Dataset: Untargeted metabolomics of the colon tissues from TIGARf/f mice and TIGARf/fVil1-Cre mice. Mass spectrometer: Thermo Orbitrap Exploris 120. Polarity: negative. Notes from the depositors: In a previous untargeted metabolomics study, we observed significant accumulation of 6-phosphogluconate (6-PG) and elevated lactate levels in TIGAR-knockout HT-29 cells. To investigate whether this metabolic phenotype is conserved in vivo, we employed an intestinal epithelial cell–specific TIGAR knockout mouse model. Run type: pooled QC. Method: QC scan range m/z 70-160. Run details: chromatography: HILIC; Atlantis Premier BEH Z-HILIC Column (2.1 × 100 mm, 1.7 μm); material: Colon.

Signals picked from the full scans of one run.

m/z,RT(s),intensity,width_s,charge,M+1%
158.047,211,7.5e3,5,-,-
102.972,211,6.9e3,2,-,-
142.023,211,6.0e3,5,-,-
87.020,211,4.9e3,5,-,-
72.045,211,4.7e3,13,-,-
109.016,211,1.3e5,2,1,5
133.014,211,1.1e5,3,-,-
73.029,211,7.4e4,28,-,-
145.865,211,7.3e4,3,-,-
99.926,211,7.2e4,5,-,-
86.000,211,7.0e4,8,-,-
123.019,211,6.7e4,5,-,-
90.010,211,6.7e4,6,-,-
106.028,211,6.1e4,4,-,-
82.028,211,6.0e4,3,-,-
136.863,211,5.3e4,3,-,-
154.869,211,5.2e4,3,-,-
157.039,211,4.3e4,4,-,-
147.861,211,4.2e4,3,-,-
137.987,211,4.0e4,2,-,-
129.991,211,3.5e4,3,-,-
94.018,211,2.5e4,3,-,-
148.050,211,2.4e4,7,-,-
118.900,211,2.4e4,3,-,-
126.020,211,2.3e4,3,-,-
110.899,211,2.0e4,3,-,-
130.029,211,2.0e4,6,-,-
82.017,211,1.9e4,3,-,-
136.992,211,1.6e4,3,-,-
95.036,211,1.5e4,6,-,-
158.034,211,1.4e4,4,-,-
151.026,211,1.3e4,3,-,-
150.018,211,1.2e4,10,-,-
142.925,211,1.1e4,2,-,-
127.077,211,1.0e4,3,-,-
158.847,211,1.0e4,3,-,-
149.858,211,1.0e4,3,-,-
76.959,211,9.5e3,2,-,-
84.045,211,8.1e3,3,-,-
70.030,211,6.9e3,4,-,-
150.006,211,6.7e3,6,-,-
146.046,212,1.3e5,2,-,-
112.015,212,9.5e4,4,1,6
134.011,212,8.9e4,4,-,-
108.032,212,8.2e4,5,-,-
112.922,212,6.7e4,7,-,-
116.035,212,6.5e4,2,-,-
147.019,212,6.0e4,6,-,-
146.987,212,4.6e4,3,-,-
119.036,212,4.2e4,7,-,-
151.874,212,3.0e4,3,-,-
136.885,212,2.9e4,3,-,-
99.994,212,2.7e4,3,-,-
114.921,212,2.5e4,10,-,-
87.045,212,2.4e4,7,-,-
89.022,212,2.2e4,3,-,-
111.031,212,2.1e4,3,-,-
137.011,212,2.0e4,9,-,-
159.042,212,1.9e4,5,-,-
142.016,212,1.6e4,6,-,-
123.031,212,1.6e4,4,-,-
127.989,212,1.5e4,8,-,-
155.024,212,1.3e4,4,-,-
149.023,212,1.1e4,3,-,-
132.044,212,1.1e4,6,-,-
125.010,212,1.0e4,5,-,-
115.921,212,1.0e4,8,-,-
154.934,212,9.9e3,3,-,-
94.030,212,9.4e3,11,-,-
153.030,212,8.4e3,5,-,-
128.013,212,8.0e3,4,-,-
89.015,212,6.3e3,5,-,-
127.026,212,6.0e3,4,-,-
79.018,212,8.5e4,3,1,6
107.024,212,5.8e4,6,-,-
117.929,212,5.5e4,30,1,12
112.041,212,1.7e4,38,-,-
76.007,212,1.4e4,4,-,-
154.990,212,1.1e4,4,-,-
94.041,212,9.2e3,5,-,-
105.033,212,7.2e3,5,-,-
101.061,213,7.1e4,14,-,-
143.916,213,3.3e4,11,-,-
114.949,213,1.1e4,3,-,-
116.972,213,5.3e4,41,-,-
118.970,213,2.1e4,15,-,-
98.025,213,5.8e4,4,-,-
118.030,213,8.0e3,5,-,-
128.072,213,6.7e3,30,-,-
123.902,214,6.4e4,4,-,-
102.056,214,3.3e4,77,-,-
146.952,214,5.1e3,10,-,-
119.947,214,1.2e5,4,-,-
112.986,214,6.5e4,6,-,-
112.922,214,4.9e4,3,-,-
96.976,214,8.5e3,3,-,-
148.970,215,3.5e4,4,-,-
146.973,215,2.1e4,10,-,-
112.057,215,5.4e3,7,-,-
90.028,216,3.4e4,2,-,-
143.021,216,3.3e4,25,-,-
112.047,216,5.8e3,19,-,-
145.027,216,9.4e4,7,-,-
75.009,216,8.2e4,6,-,-
114.056,216,4.9e4,3,-,-
143.991,216,3.7e4,12,-,-
146.959,216,2.2e4,11,-,-
111.031,216,1.2e4,3,-,-
84.991,217,1.2e5,4,1,3
104.013,217,7.7e4,6,-,-
79.018,217,3.7e4,2,-,-
146.958,217,2.4e4,9,-,-
94.030,217,8.0e3,8,-,-
157.971,217,4.7e3,11,-,-
112.922,217,4.6e4,3,-,-
119.947,219,1.0e5,3,-,-
126.031,219,1.0e5,4,-,-
92.013,219,4.5e4,5,-,-
112.999,219,3.4e4,7,-,-
112.986,219,6.6e4,4,-,-
117.929,219,4.1e4,7,-,-
118.016,220,9.3e4,2,-,-
73.029,220,7.7e4,17,-,-
106.028,220,3.1e4,18,-,-
142.051,220,3.1e4,249,-,-
116.934,220,1.2e4,10,-,-
116.072,220,4.2e4,6,-,-
147.963,220,2.1e4,12,-,-
116.972,220,3.6e4,5,-,-
122.035,220,2.3e4,13,-,-
96.976,220,9.1e3,9,-,-
146.976,221,7.4e3,8,-,-
89.014,221,4.8e3,5,-,-
74.025,221,9.5e4,3,-,-
109.016,221,7.3e4,2,-,-
112.015,221,5.2e4,9,-,-
136.026,221,4.8e4,2,-,-
79.018,221,3.9e4,14,-,-
92.013,222,4.6e4,3,-,-
121.944,222,4.1e4,3,-,-
101.061,223,7.4e4,7,-,-
147.970,223,7.2e3,12,-,-
112.986,223,6.1e4,2,-,-
132.868,223,4.1e4,2,-,-
108.032,223,4.1e4,9,-,-
101.981,223,1.0e4,4,-,-
84.991,224,1.2e5,3,-,-
75.009,224,9.5e4,12,-,-
74.025,224,9.2e4,7,-,-
112.015,224,5.2e4,8,-,-
123.031,224,1.0e4,8,-,-
137.918,224,6.8e3,14,-,-
126.031,224,1.1e5,3,-,-
114.056,224,5.2e4,9,-,-
92.026,224,4.3e4,2,-,-
92.013,225,4.2e4,3,-,-
118.030,225,6.8e3,5,-,-
154.051,225,5.6e3,11,-,-
114.980,225,4.7e3,4,-,-
120.021,225,3.8e4,8,-,-
138.020,225,1.9e4,94,-,-
124.052,225,8.5e3,13,-,-
120.017,225,8.3e3,3,-,-
84.022,225,7.4e3,7,-,-
147.947,225,5.5e3,19,-,-
108.046,225,4.9e3,4,-,-
74.025,226,8.9e4,1,-,-
92.025,226,4.9e4,3,1,7
116.072,226,4.3e4,2,-,-
112.922,226,4.2e4,4,-,-
142.975,226,7.1e3,4,-,-
112.056,226,5.6e3,2,-,-
101.061,226,7.8e4,3,-,-
95.025,226,2.1e4,2,-,-
103.040,227,2.2e4,10,-,-
111.031,227,1.1e4,9,-,-
135.921,227,1.1e4,6,-,-
80.002,227,1.2e5,3,-,-
118.016,227,8.2e4,2,-,-
154.947,227,2.1e4,13,-,-
120.038,227,7.2e3,6,-,-
98.949,228,1.0e5,3,-,-
92.026,228,4.9e4,3,1,7
129.056,228,2.2e4,9,-,-
129.019,228,1.3e4,10,-,-
151.018,228,5.4e3,4,-,-
90.010,228,3.3e4,6,1,5
121.944,228,3.0e4,3,-,-
146.958,228,1.8e4,6,-,-
114.921,228,1.5e4,56,-,-
97.030,228,5.8e3,3,-,-
134.895,229,9.6e4,2,-,-
118.016,229,8.4e4,2,-,-
94.981,229,5.6e4,19,-,-
116.072,229,4.5e4,4,-,-
116.934,229,1.0e4,3,-,-
94.030,229,8.0e3,4,-,-
141.029,229,6.4e3,19,-,-
92.013,229,4.2e4,3,-,-
123.031,229,8.3e3,5,-,-
